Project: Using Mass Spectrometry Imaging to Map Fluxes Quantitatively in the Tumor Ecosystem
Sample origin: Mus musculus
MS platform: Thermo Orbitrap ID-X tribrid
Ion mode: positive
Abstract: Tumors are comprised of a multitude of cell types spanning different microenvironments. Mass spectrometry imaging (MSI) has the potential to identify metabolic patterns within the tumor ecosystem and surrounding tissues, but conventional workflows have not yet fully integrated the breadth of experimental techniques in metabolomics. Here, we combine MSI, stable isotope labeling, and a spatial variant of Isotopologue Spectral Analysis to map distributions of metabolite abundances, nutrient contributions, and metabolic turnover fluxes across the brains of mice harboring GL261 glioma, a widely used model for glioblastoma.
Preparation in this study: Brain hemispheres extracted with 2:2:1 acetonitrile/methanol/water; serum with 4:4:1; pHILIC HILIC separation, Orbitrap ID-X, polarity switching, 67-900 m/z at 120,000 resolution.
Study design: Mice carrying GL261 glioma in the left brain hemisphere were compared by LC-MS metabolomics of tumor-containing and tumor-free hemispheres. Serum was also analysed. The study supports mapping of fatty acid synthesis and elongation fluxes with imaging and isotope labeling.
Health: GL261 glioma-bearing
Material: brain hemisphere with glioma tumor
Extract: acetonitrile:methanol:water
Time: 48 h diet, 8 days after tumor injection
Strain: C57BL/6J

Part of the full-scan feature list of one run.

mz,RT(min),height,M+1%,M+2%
122.096,0.58,1.6e5,-,-
212.095,0.61,4.7e5,7,-
91.029,0.61,2.0e5,4,3
79.042,0.61,1.3e5,-,-
790.559,0.70,3.8e5,59,-
92.949,0.70,1.4e5,-,-
81.045,0.70,1.1e5,-,-
836.543,0.73,4.4e6,59,20
680.480,0.73,5.2e5,40,-
766.538,0.73,2.2e5,-,-
788.544,0.73,2.0e5,-,-
812.544,0.73,1.8e5,51,-
840.575,0.73,1.7e5,-,-
826.655,0.73,1.1e5,-,-
427.378,0.76,2.4e7,26,3
444.405,0.76,9.9e6,27,5
782.570,0.76,5.6e6,46,16
810.600,0.76,5.3e6,50,21
788.616,0.76,4.5e6,50,16
806.570,0.76,4.4e6,52,-
763.595,0.76,4.4e6,44,18
834.600,0.76,2.8e6,52,18
786.601,0.76,2.2e6,52,8
792.554,0.76,1.8e6,49,17
809.581,0.76,1.5e6,27,-
832.585,0.76,1.4e6,49,-
748.528,0.76,1.2e6,43,-
768.554,0.76,1.2e6,43,17
813.611,0.76,9.8e5,58,25
776.559,0.76,8.7e5,58,17
769.615,0.76,7.9e5,-,-
315.253,0.76,7.5e5,27,-
786.582,0.76,6.1e5,25,27
774.544,0.76,5.8e5,52,-
173.478,0.76,5.4e5,-,-
837.611,0.76,5.3e5,42,16
752.559,0.76,5.3e5,58,-
764.523,0.76,4.9e5,57,-
819.613,0.76,4.7e5,-,-
820.616,0.76,4.6e5,73,-
